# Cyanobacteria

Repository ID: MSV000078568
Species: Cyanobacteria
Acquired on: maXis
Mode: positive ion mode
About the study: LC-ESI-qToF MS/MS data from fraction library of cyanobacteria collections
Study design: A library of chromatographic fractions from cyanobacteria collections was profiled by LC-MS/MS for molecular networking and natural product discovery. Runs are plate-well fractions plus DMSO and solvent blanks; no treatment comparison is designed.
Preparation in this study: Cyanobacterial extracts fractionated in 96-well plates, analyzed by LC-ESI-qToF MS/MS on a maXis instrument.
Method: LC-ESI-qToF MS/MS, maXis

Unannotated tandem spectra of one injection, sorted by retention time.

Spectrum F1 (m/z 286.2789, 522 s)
#Product m/z;Int.
284.3305;0.98
284.2951;0.87
269.3058;0.70
260.0754;0.78
247.1711;0.87
243.0926;0.96
242.8878;0.65
240.0056;0.93
239.1034;0.70
238.2118;0.78
234.1382;0.74
225.2263;1.00
220.9288;0.85
216.9180;0.69
201.8936;0.67
186.0025;0.72
150.0991;0.67
141.9595;0.65
139.1120;0.69

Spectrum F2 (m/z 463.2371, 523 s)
#Product m/z;Int.
461.3147;0.52
461.2736;0.78
420.3450;0.66
418.3237;0.59
398.9628;0.56
383.7786;0.66
382.8280;0.56
327.9431;0.62
239.0788;0.58
231.1362;0.81
226.9498;0.78
225.8958;0.59
209.0707;0.64
205.1557;1.00
154.9208;0.66
149.1351;0.83

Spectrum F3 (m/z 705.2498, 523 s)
#Product m/z;Int.
703.4432;0.39
679.3097;0.44
677.2980;1.00
660.2825;0.39
635.1844;0.38
610.7918;0.46
498.9022;0.54
441.2942;0.38
430.9109;0.67
420.8839;0.38
418.1326;0.36
397.2358;0.41
362.9296;0.64
353.2349;0.51
340.8383;0.42
327.0847;0.41
322.9266;0.44
298.9322;0.43
276.9061;0.39
226.9490;0.92
158.9639;0.86
81.9018;0.48

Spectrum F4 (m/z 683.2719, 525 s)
#Product m/z;Int.
681.4583;0.09
627.2794;0.15
600.2687;0.10
599.2515;0.14
571.2197;0.18
544.1954;0.15
543.1906;0.15
389.8570;0.09
370.1837;0.26
369.1844;1.00
359.1237;0.10
340.1712;0.13
327.9309;0.09
315.1209;0.09
314.1277;0.13
313.1201;0.52
283.1063;0.23
227.0482;0.18
181.0272;0.70
175.0139;0.15
148.1210;0.09
147.1167;0.15

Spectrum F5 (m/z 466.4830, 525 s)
#Product m/z;Int.
464.3633;0.62
464.2753;0.33
463.7730;0.49
463.2619;1.00
445.2828;0.59
411.1624;0.51
402.3047;0.58
401.3035;0.53
381.3419;0.64
375.8628;0.46
370.1131;0.49
329.2368;0.54
319.2144;0.46
287.1532;0.57
275.2130;0.49
265.9622;0.46
242.2816;0.59
199.0983;0.54
194.9307;0.51
185.9998;0.55
177.1114;0.67
142.0662;0.66

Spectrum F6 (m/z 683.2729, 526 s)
#Product m/z;Int.
670.5717;0.25
667.8792;0.21
628.2958;0.29
627.2798;0.28
600.2593;0.25
599.2537;0.36
578.7955;0.24
553.3989;0.27
543.1950;0.30
532.9965;0.21
462.8721;0.22
437.3521;0.27
416.0920;0.21
369.1828;0.41
364.9702;0.22
313.1190;0.86
283.1064;0.27
259.1073;0.20
257.0546;0.40
226.9549;0.30
181.0250;1.00
158.9670;0.20

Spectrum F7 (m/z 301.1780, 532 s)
#Product m/z;Int.
299.1972;0.23
276.2541;0.34
268.1022;0.33
259.2578;0.23
258.2502;1.00
257.2450;0.73
240.2370;0.38
239.2390;0.24
237.1841;0.26
236.1585;0.25
215.1981;0.27
187.0572;0.27
184.8888;0.28
178.0290;0.34
171.1167;0.22
122.1067;0.32
114.1333;0.24
111.1154;0.21
96.0892;0.32

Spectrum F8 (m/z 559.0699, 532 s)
#Product m/z;Int.
557.3011;0.06
556.3897;0.06
555.3016;0.06
495.1688;0.06
487.3044;0.05
478.3751;0.07
472.8892;0.06
436.1505;0.06
426.2698;0.08
404.1512;0.06
397.8389;0.06
363.1630;0.05
353.0629;0.07
306.2066;0.11
302.2148;0.35
301.2121;1.00
301.1591;0.06
283.1266;0.08
260.1943;0.06
253.1705;0.06
188.1093;0.06
94.0634;0.07

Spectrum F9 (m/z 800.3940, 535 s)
#Product m/z;Int.
798.4818;0.41
797.4990;0.32
642.3716;0.25
614.3807;0.25
613.3574;0.61
460.2297;0.42
459.2217;0.82
431.2228;0.25
391.1628;0.25
386.1136;0.25
365.2496;0.24
364.2438;1.00
339.1673;0.58
329.8546;0.25
307.0865;0.26
299.9790;0.28
270.9707;0.24
254.0674;0.27
251.1679;0.25
226.9467;0.40
187.0326;0.26
174.0316;0.29

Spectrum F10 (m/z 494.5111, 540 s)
#Product m/z;Int.
489.8006;0.44
450.4375;0.59
450.1926;0.51
362.9162;0.52
349.1790;0.78
345.6642;0.52
337.1739;0.48
331.1460;0.55
290.9314;0.60
289.9174;0.49
288.9320;0.40
283.2637;0.58
283.1298;0.52
270.3201;0.59
243.2756;0.51
226.9522;1.00
220.9312;0.49
210.1395;0.58
158.9670;0.56
130.0948;0.52
124.0760;0.63

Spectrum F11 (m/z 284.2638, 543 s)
#Product m/z;Int.
281.0009;0.51
267.1417;0.52
266.2513;0.66
265.2549;0.45
247.2406;0.45
243.8752;0.47
223.7593;0.49
208.1596;0.46
195.1867;0.69
193.1894;0.49
186.1845;0.51
181.1573;0.47
179.1353;0.46
171.1375;0.45
167.1440;0.60
164.1464;0.89
163.1451;1.00
150.0236;0.51
149.1339;0.47
128.1051;0.51
117.9512;0.46
107.0861;0.53

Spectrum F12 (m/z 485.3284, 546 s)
#Product m/z;Int.
483.3850;0.32
483.2661;1.00
464.4402;0.39
464.3636;0.39
454.2762;0.54
449.7829;0.43
441.3061;0.41
419.2396;0.46
372.9091;0.47
369.7951;0.36
354.0166;0.50
336.9252;0.53
326.8683;0.51
267.0439;0.43
218.9802;0.50
189.0573;0.50
111.1173;0.55
90.9720;0.40

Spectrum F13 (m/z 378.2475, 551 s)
#Product m/z;Int.
376.2986;0.45
362.3249;0.42
359.3251;1.00
344.7176;0.49
341.3049;0.74
341.2262;0.96
340.1548;0.47
332.8210;0.44
325.6893;0.51
323.2250;0.59
315.8099;0.56
267.2645;0.44
247.1709;0.55
243.9588;0.48
177.1139;0.56
150.1039;0.44
135.0646;0.46
133.0898;0.49
100.9459;0.42
93.0834;0.55

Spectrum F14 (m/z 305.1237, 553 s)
#Product m/z;Int.
303.2308;0.86
303.1437;0.71
303.1079;0.75
285.1725;1.00
272.1608;0.90
269.1650;0.82
266.0593;0.78
265.8581;0.71
261.0999;0.92
244.8454;0.82
184.8912;1.00
159.1174;0.78
144.9961;0.71
101.0599;0.80

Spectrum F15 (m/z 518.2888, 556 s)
#Product m/z;Int.
515.3601;0.33
504.3152;0.43
503.1227;0.28
500.3354;0.71
487.3307;0.32
486.3208;0.28
443.2809;0.30
415.2767;0.30
370.2971;0.30
360.1920;0.28
318.1238;0.35
294.0901;0.30
290.1005;0.28
276.0841;0.83
250.0691;0.31
222.0696;0.32
221.0664;1.00
208.0596;0.43
167.0154;0.27
109.0296;0.32
107.0129;0.36
101.0580;0.28

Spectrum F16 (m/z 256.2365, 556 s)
#Product m/z;Int.
238.2577;1.00
224.2329;0.72
218.9098;0.64
213.9183;0.62
198.0187;0.75
195.1347;0.64
148.1186;0.72
133.0854;0.80

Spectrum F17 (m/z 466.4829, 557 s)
#Product m/z;Int.
464.7682;0.35
464.3085;0.31
464.2736;0.62
464.2328;0.37
463.7677;0.36
463.3726;0.58
463.3184;0.38
419.2361;0.28
382.2249;0.28
355.2200;0.32
341.2499;0.38
341.1469;0.37
337.1412;0.35
326.7968;0.31
270.3258;0.38
269.2504;0.35
243.1237;0.36
242.2901;1.00
214.2503;0.34
149.9724;0.35
147.1128;0.28
97.0985;0.38

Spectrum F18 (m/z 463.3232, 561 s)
#Product m/z;Int.
461.4305;0.57
461.2680;0.51
447.9323;0.51
425.3662;0.65
393.2041;0.55
385.2250;0.62
377.1873;0.54
337.3092;0.53
291.2201;0.61
242.2846;1.00
219.0805;0.61
217.0704;0.53
185.0754;0.59
158.9595;0.51
131.0613;0.53

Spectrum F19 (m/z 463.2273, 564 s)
#Product m/z;Int.
461.2453;0.35
460.1824;0.55
448.1844;0.55
427.3421;0.49
423.7172;0.48
416.2016;0.52
404.3065;0.59
399.2803;0.48
397.1160;0.51
393.2079;0.85
385.2375;0.57
377.1791;0.47
345.2681;0.49
339.1497;0.65
319.1855;0.59
312.7932;0.48
242.2823;1.00
240.2738;0.47
141.9687;0.60

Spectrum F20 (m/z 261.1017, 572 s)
#Product m/z;Int.
259.2808;1.00
259.1198;0.60
259.0717;0.48
241.0056;0.81
195.1724;0.53

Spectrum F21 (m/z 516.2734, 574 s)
#Product m/z;Int.
514.5104;0.19
513.3284;0.16
500.3360;0.19
499.3305;0.16
485.2981;0.25
455.3202;0.15
320.8338;0.19
310.8359;0.14
303.1060;0.14
274.0688;1.00
262.9974;0.16
250.0545;0.19
242.8472;0.14
230.1175;0.18
228.0332;0.17
226.9506;0.40
219.0466;0.16
206.0427;0.16
173.0796;0.18
163.0195;0.21
161.0588;0.16
106.9510;0.15

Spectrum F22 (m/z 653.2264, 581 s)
#Product m/z;Int.
636.2834;0.33
635.2871;0.42
594.2761;0.39
593.2663;0.37
575.2561;0.62
567.2865;0.54
566.2856;1.00
550.2863;0.69
549.2842;0.74
537.2444;0.52
535.2643;0.34
534.2320;0.33
521.2877;0.56
504.2460;0.38
503.2446;0.99
491.2151;0.31
466.2286;0.39
465.2237;0.62
448.2557;0.38
422.2408;0.50
407.2219;0.32
226.9478;0.38

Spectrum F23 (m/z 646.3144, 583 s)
#Product m/z;Int.
642.9204;0.23
636.7729;0.19
617.3737;0.21
610.3918;0.17
581.2242;0.15
576.8856;0.15
576.4029;0.22
561.3257;0.17
560.3270;0.38
559.3364;0.44
558.3314;1.00
543.7866;0.15
476.3737;0.15
456.8242;0.14
412.2484;0.18
394.2372;0.45
362.9383;0.40
292.1235;0.15
250.1788;0.23
218.1297;0.15
158.9649;0.29
146.1028;0.16

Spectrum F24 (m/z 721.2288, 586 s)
#Product m/z;Int.
718.8159;0.71
705.4861;0.63
694.2876;0.53
693.3297;0.53
686.9328;0.46
620.2994;0.52
455.1625;0.50
453.8727;0.47
447.9032;1.00
446.1052;0.47
433.1992;0.50
431.9286;0.50
407.2043;0.44
385.1614;0.57
337.1658;0.49
270.9831;0.58
265.9604;0.51
226.9463;0.65
201.0513;0.55
158.9711;0.64
147.0762;0.45
107.0868;0.50

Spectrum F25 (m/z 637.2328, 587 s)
#Product m/z;Int.
620.2923;0.37
619.2910;0.69
588.2675;0.15
587.2605;0.33
560.2701;0.72
559.2693;1.00
550.2836;0.12
549.2860;0.11
531.2330;0.11
517.2216;0.13
514.2375;0.09
489.2341;0.09
486.2377;0.13
486.2089;0.14
485.2326;0.21
476.2119;0.13
474.2402;0.11
473.2348;0.15
459.2191;0.09
362.9284;0.14
226.9500;0.41
158.9624;0.12

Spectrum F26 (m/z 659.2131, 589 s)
#Product m/z;Int.
657.3716;1.00
656.3977;0.44
641.2769;0.81
628.2438;0.48
627.2589;0.91
609.2424;0.59
601.2913;0.44
600.2580;0.79
599.2602;0.78
595.2507;0.43
586.2347;0.43
543.1932;0.44
524.8309;0.44
456.8501;0.55
444.2330;0.45
437.2309;0.45
351.0123;0.54
312.9939;0.50
271.0948;0.54
252.8789;0.48
227.9490;0.43
226.9495;0.77

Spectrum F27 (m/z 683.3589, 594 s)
#Product m/z;Int.
683.3558;0.54
681.4080;1.00
681.3211;0.43
680.4771;0.50
663.4534;0.53
652.5190;0.53
606.3044;0.48
605.3248;0.49
603.2945;0.47
561.2777;0.51
548.2878;0.43
545.1808;0.48
501.1871;0.42
465.2000;0.51
463.2605;0.46
456.8421;0.47
343.0387;0.42
320.8591;0.49
305.1540;0.43
226.9539;0.56
158.9670;0.53
125.0422;0.47

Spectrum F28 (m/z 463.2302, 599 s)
#Product m/z;Int.
461.3315;0.48
447.2834;0.52
444.1826;0.42
400.2512;0.52
397.9850;0.45
382.2358;0.44
376.3679;0.65
350.1665;0.45
349.3365;0.43
329.2472;0.50
327.1525;0.41
326.1634;0.44
306.1939;0.59
297.0662;0.44
294.1886;0.47
289.2905;0.45
270.3155;0.49
226.9543;1.00
226.7907;0.51
223.0659;0.60
199.0166;0.51
135.1178;0.58

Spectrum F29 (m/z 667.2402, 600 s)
#Product m/z;Int.
649.2955;0.35
629.8881;0.25
593.2879;0.29
576.2725;0.44
575.2634;0.27
567.2838;0.70
566.2864;1.00
549.2793;0.37
538.2661;0.25
522.3049;0.34
521.2960;0.29
503.2457;0.59
492.2117;0.48
483.3842;0.24
476.2657;0.25
476.2266;0.48
465.2173;0.37
449.2831;0.37
422.2588;0.25
362.9329;0.38
267.2682;0.30
226.9496;0.78

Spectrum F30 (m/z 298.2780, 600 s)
#Product m/z;Int.
283.1664;0.87
186.2246;0.78
184.8854;0.67
183.0665;0.96
163.1822;1.00

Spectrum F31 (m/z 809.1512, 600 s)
#Product m/z;Int.
792.2419;0.34
791.2265;0.45
760.1990;0.27
759.1956;0.29
733.2245;0.41
732.2082;0.42
731.2059;1.00
721.2322;0.32
675.1934;0.44
635.2906;0.32
611.3123;0.29
603.2585;0.27
575.2684;0.79
561.2595;0.37
442.8710;0.24
424.9062;0.24
362.9308;0.25
326.8647;0.26
317.2296;0.25
288.9213;0.24
264.9322;0.23
226.9489;0.41

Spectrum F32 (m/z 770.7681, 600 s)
#Product m/z;Int.
727.2535;0.20
702.8412;0.39
702.8024;0.20
643.4355;0.19
566.8822;0.48
528.8553;0.19
503.1578;0.20
498.8968;0.36
466.3721;0.24
465.3541;0.19
437.0813;0.20
430.9162;0.47
367.9070;0.18
364.8900;0.19
362.9326;0.51
319.2176;0.21
284.9071;0.21
270.9147;0.20
226.9510;1.00
185.1159;0.19
158.9638;0.24
98.0005;0.19

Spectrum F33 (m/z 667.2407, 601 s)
#Product m/z;Int.
664.4365;0.36
649.2970;0.47
623.3347;0.41
595.2853;0.62
594.2792;0.45
576.2742;0.32
575.2568;1.00
567.2892;0.56
566.2876;0.89
550.2884;0.42
549.2859;0.89
547.2694;0.35
521.2867;0.39
504.2457;0.31
503.2381;0.64
492.2128;0.43
466.2393;0.31
465.2275;0.57
463.2267;0.32
422.2449;0.62
421.2373;0.36
226.9508;0.33

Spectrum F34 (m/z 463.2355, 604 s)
#Product m/z;Int.
460.7924;0.49
448.4535;0.61
430.4506;0.61
429.4327;0.93
428.2264;0.67
422.0510;0.51
408.3776;0.59
402.7548;0.54
395.2833;0.57
385.8075;0.59
329.2611;0.66
297.2789;0.48
277.2828;0.53
270.3249;0.52
243.9401;0.48
242.2845;1.00
226.9448;0.49
225.2107;0.54
214.2554;0.69
136.1187;0.61
133.0896;0.54
111.0794;0.58

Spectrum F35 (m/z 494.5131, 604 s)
#Product m/z;Int.
492.5483;0.40
492.4121;0.21
491.2937;0.59
480.4520;0.20
469.2551;0.31
463.7747;0.24
458.2585;0.25
455.3108;0.24
427.3004;0.24
413.3756;0.22
404.2299;0.27
362.9289;0.43
359.9718;0.24
302.9427;0.20
299.8092;0.20
289.9211;0.22
288.9196;0.32
270.3167;0.40
242.2787;0.54
233.9822;0.27
226.9538;1.00
220.9379;0.25

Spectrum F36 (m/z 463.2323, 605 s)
#Product m/z;Int.
461.2924;0.40
461.1564;0.40
460.8010;0.44
447.4525;1.00
430.4681;0.47
429.4438;0.58
424.8849;0.39
420.2704;0.46
399.2678;0.46
398.3577;0.62
398.2029;0.46
393.2087;0.29
337.6592;0.40
283.1726;0.44
275.2618;0.38
270.3184;0.49
226.9509;0.56
205.2007;0.60
150.0231;0.62
97.0668;0.51
93.0660;0.45

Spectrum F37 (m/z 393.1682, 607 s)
#Product m/z;Int.
391.2242;0.96
390.3076;0.75
377.3329;0.67
331.1413;0.75
329.9003;0.90
308.1080;0.85
277.2561;0.77
260.8903;0.79
181.0173;0.75
158.9589;0.71
133.0986;1.00

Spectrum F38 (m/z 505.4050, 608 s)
#Product m/z;Int.
503.8260;0.36
503.5134;0.34
503.2841;1.00
468.2936;0.34
463.1958;0.41
457.2749;0.36
439.1710;0.38
437.2240;0.97
411.2616;0.35
395.3245;0.33
392.7843;0.35
388.8491;0.82
382.1881;0.35
353.2296;0.47
302.9873;0.36
288.9175;0.34
287.1511;0.50
263.8946;0.33
252.8782;0.36
246.1293;0.38
203.9054;0.32
191.0815;0.48

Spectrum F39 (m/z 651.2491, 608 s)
#Product m/z;Int.
649.4420;0.12
648.4379;0.16
635.4272;0.14
634.2994;0.21
633.3043;0.20
614.3501;0.11
611.4236;0.12
588.2736;0.18
587.2698;0.37
578.2937;0.11
577.2823;0.11
561.2830;0.20
560.2721;0.40
559.2677;1.00
550.2789;0.13
517.3973;0.11
514.8204;0.13
513.2502;0.15
475.2615;0.12
473.2302;0.23
421.2345;0.12
226.9472;0.12

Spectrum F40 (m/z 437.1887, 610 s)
#Product m/z;Int.
435.2848;0.60
435.2200;0.55
434.3544;0.40
434.2893;0.71
434.2511;0.69
400.2540;0.48
388.8523;0.52
372.8156;0.55
371.1537;0.60
369.1818;0.64
320.8653;1.00
315.1514;0.48
304.9650;0.58
301.1438;0.70
270.9728;0.60
252.8792;0.55
235.1187;0.48
231.0898;0.55
213.1235;0.51
133.0871;0.67
132.9838;0.67

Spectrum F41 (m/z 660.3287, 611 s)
#Product m/z;Int.
658.3605;0.38
657.3637;0.52
573.3455;0.41
572.3521;1.00
537.3679;0.31
507.4731;0.26
495.3037;0.32
410.2650;0.32
408.2522;0.28
386.2644;0.31
363.8556;0.33
320.8606;0.27
294.9357;0.28
266.1104;0.27
265.9611;0.51
252.8791;0.46
226.9520;0.27
198.0654;0.30
187.0971;0.32
171.0378;0.31
140.9765;0.40
120.9872;0.29

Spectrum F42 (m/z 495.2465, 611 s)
#Product m/z;Int.
493.7025;0.16
493.4088;0.20
493.3056;0.21
492.5509;0.26
492.2748;0.18
492.1649;0.20
489.8115;0.19
463.2864;0.17
454.7792;0.18
395.2261;0.18
394.8109;0.18
362.9276;0.32
347.0783;0.15
270.3197;0.46
255.2957;0.21
243.2864;0.21
238.9889;0.18
226.9522;1.00
183.0393;0.15
173.0794;0.24
158.9644;0.24
95.0908;0.24

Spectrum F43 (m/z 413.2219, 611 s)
#Product m/z;Int.
411.4632;0.31
411.3394;0.23
411.1896;0.24
410.7620;0.29
410.4651;0.38
374.3818;0.26
372.1172;0.31
371.8332;0.26
371.2617;0.42
371.1674;0.32
353.2974;0.26
349.1910;0.31
338.2550;0.22
302.1501;0.28
301.1398;1.00
250.0887;0.27
245.0693;0.38
225.1421;0.26
176.9653;0.39
172.0207;0.42
155.1856;0.41
119.0036;0.33

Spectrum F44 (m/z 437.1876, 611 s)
#Product m/z;Int.
435.2589;0.70
435.1908;0.57
395.8436;0.63
393.2921;0.48
371.2195;0.70
320.8681;0.59
294.7722;0.64
279.0852;0.63
263.1003;0.75
232.9818;1.00
185.0208;0.79
184.8846;0.52
133.8368;0.77

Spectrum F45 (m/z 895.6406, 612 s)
#Product m/z;Int.
895.6309;0.07
892.5766;0.10
709.3107;0.06
592.7811;0.06
582.4144;0.06
566.9103;0.06
508.5862;0.08
508.5677;0.08
506.4593;0.49
505.4577;1.00
430.9158;0.09
415.2807;0.08
414.2663;0.17
413.3367;0.07
413.2649;0.58
393.3018;0.09
366.9032;0.07
342.9678;0.06
301.1371;0.10
292.8994;0.06
266.0492;0.06
226.9510;0.17

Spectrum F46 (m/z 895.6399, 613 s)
#Product m/z;Int.
761.8193;0.08
760.8236;0.09
623.8923;0.09
524.9346;0.08
508.5859;0.13
507.4691;0.13
506.4636;0.46
505.5744;0.10
505.4558;1.00
483.9082;0.10
415.2628;0.09
414.2669;0.29
413.2651;0.98
409.1700;0.08
296.9318;0.09
288.9211;0.08
274.2719;0.11
226.9507;0.17
209.0440;0.11
168.0347;0.09
158.9676;0.15
158.0295;0.11

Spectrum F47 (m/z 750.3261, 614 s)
#Product m/z;Int.
747.8399;0.03
713.3839;0.05
712.3809;0.14
711.3762;0.48
710.3807;0.36
709.6537;0.03
709.3761;1.00
706.4077;0.03
694.3444;0.05
693.3467;0.04
683.4202;0.03
653.4211;0.02
631.4190;0.04
475.7646;0.03
414.2703;0.04
413.2628;0.04
362.9306;0.03
344.9009;0.03
338.0938;0.03
229.1155;0.03
226.9496;0.07
158.9600;0.02

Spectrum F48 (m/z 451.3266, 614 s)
#Product m/z;Int.
449.4224;0.22
445.3689;0.22
419.2502;0.18
414.2816;0.24
413.2660;1.00
383.2078;0.26
381.3067;0.21
349.3539;0.19
265.0433;0.22
227.1797;0.20
226.9497;0.25
184.8824;0.24
175.9471;0.18
172.9586;0.25

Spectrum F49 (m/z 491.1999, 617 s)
#Product m/z;Int.
489.4317;0.26
489.2531;1.00
488.8505;0.26
488.4326;0.25
488.3084;0.28
471.7934;0.32
451.1590;0.25
437.2386;0.30
424.3395;0.30
414.2723;0.30
409.3283;0.39
405.1026;0.25
310.8670;0.26
291.7969;0.33
288.9212;0.26
270.3095;0.38
265.2707;0.36
242.2921;0.34
226.9477;0.34
200.9610;0.29
177.1241;0.30
162.9989;0.25

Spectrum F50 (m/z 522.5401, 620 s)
#Product m/z;Int.
520.5721;0.59
520.3412;0.47
519.8312;0.52
519.2869;0.48
515.1367;0.58
486.7841;0.46
485.2968;0.56
455.2997;0.46
442.3046;0.56
401.9162;0.49
389.8516;0.49
388.8513;1.00
376.3091;0.59
331.1666;0.64
320.8605;0.52
277.2229;0.61
253.0618;0.53
252.8743;0.48
233.1183;0.46
201.1583;0.44
177.1637;0.47
63.0954;0.58

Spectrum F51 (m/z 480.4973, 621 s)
#Product m/z;Int.
478.5412;0.38
478.4826;0.58
478.2780;0.69
477.2991;0.51
474.2911;0.75
445.8195;0.82
441.2966;1.00
421.2095;0.62
420.2747;0.51
412.8055;0.58
411.7307;0.56
411.1253;0.46
400.2389;0.85
391.2327;0.75
365.1025;0.59
345.8968;0.59
343.1043;0.55
311.8926;0.51
273.0970;0.55
209.0415;0.68
205.1923;0.54
169.1254;0.77

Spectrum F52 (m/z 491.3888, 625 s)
#Product m/z;Int.
489.4005;0.61
489.3188;0.82
488.3138;0.77
472.2906;0.64
463.0379;0.74
457.5132;0.77
427.2815;0.64
426.8069;0.55
424.8972;0.79
413.2825;0.76
354.8177;0.62
270.3153;0.77
256.2696;0.70
253.0273;0.65
248.1131;1.00
242.2875;0.61
233.0760;0.61
229.1099;0.71
216.9139;0.56
166.0877;0.64
151.9696;0.76
143.1090;0.59

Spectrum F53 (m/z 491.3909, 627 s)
#Product m/z;Int.
489.7485;0.44
489.4989;0.51
488.3402;0.48
473.3248;0.47
459.2687;0.44
453.7793;0.46
443.2263;0.52
427.2770;0.91
425.8084;0.46
340.2239;0.48
316.7897;0.52
297.1344;0.52
288.0087;0.62
286.9121;0.56
282.8244;0.47
270.3119;0.93
265.2545;0.59
242.2843;1.00
216.9241;0.46
184.8855;0.43
158.9616;0.56
146.0667;0.65

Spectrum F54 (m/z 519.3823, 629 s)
#Product m/z;Int.
517.4652;0.54
517.3701;1.00
517.2620;0.40
517.2147;0.62
504.3122;0.44
498.5959;0.40
485.2953;0.59
480.3994;0.46
437.1713;0.37
402.7386;0.59
371.2473;0.44
365.4178;0.47
337.8529;0.41
311.1939;0.46
243.0546;0.69
218.9237;0.42
215.0922;0.48
158.9665;0.60

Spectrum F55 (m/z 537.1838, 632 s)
#Product m/z;Int.
535.3279;1.00
523.5640;0.37
507.3174;0.25
505.3247;0.27
481.2598;0.51
472.9660;0.29
458.9450;0.39
453.7924;0.25
410.3275;0.26
410.2059;0.28
409.3293;0.96
404.9105;0.25
402.9510;0.24
401.9326;0.26
362.9422;0.25
265.9650;0.28
252.8756;0.25
226.9546;0.51
200.9555;0.51
199.0081;0.25
173.0847;0.35
109.1046;0.29

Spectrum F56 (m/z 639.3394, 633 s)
#Product m/z;Int.
639.3375;0.71
637.4189;0.67
637.3673;1.00
618.3930;0.65
570.3196;0.67
567.8825;0.67
533.8965;0.84
510.8602;0.65
434.3725;0.67
402.9190;0.68
336.9373;0.78
311.9279;0.89
311.2882;0.63
294.9775;0.78
294.2841;0.70
253.1795;0.78
241.9919;0.65
235.0918;0.63
232.9790;0.70
231.0965;0.71
226.9529;0.92
150.1232;0.65

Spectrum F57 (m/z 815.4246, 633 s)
#Product m/z;Int.
812.5438;0.25
786.0003;0.27
772.9602;0.24
719.2571;0.24
663.2985;0.25
644.3137;0.32
585.4445;0.25
555.2253;0.24
550.8308;0.25
537.2329;0.42
515.9194;0.24
413.2546;0.24
341.1168;0.24
333.9508;0.24
307.2149;0.25
296.9392;0.24
244.1607;0.27
243.9555;0.24
242.9246;0.23
226.9526;1.00
215.0867;0.23
158.9642;0.27

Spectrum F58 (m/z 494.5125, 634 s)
#Product m/z;Int.
492.5476;0.38
492.4449;0.39
492.3565;0.17
492.2959;0.30
491.4439;0.20
491.2253;0.21
463.2524;0.15
455.3070;0.13
451.3669;0.14
428.2772;0.29
381.2242;0.14
362.9255;0.36
345.2124;0.13
329.0916;0.14
306.8940;0.13
294.9370;0.17
292.9745;0.15
274.8593;0.13
270.3172;0.21
258.1912;0.14
226.9502;1.00
199.0894;0.15

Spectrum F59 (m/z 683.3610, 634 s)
#Product m/z;Int.
681.3375;1.00
679.2923;0.52
633.3283;0.53
628.3101;0.71
614.3431;0.74
613.3434;0.80
514.9568;0.48
495.2605;0.48
483.6988;0.52
481.9103;0.51
481.8754;0.61
424.4792;0.49
416.9807;0.55
325.0715;0.49
320.8814;0.51
273.0707;0.49
265.9617;0.49
253.8782;0.62
230.9240;0.49
226.9531;1.00
201.0740;0.52
197.9734;0.71

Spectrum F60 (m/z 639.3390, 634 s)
#Product m/z;Int.
637.5489;0.49
637.4618;0.39
637.4186;0.67
637.3609;0.45
636.4852;0.61
636.4246;0.46
611.0115;0.39
569.3131;1.00
554.3064;0.39
430.9071;0.40
364.9391;0.41
362.9304;0.48
311.2919;0.51
311.0041;0.44
303.1439;0.38
265.9617;0.41
263.9889;0.41
226.9485;0.49
197.9762;0.38
193.0428;0.46
158.9630;0.76
150.1280;0.43
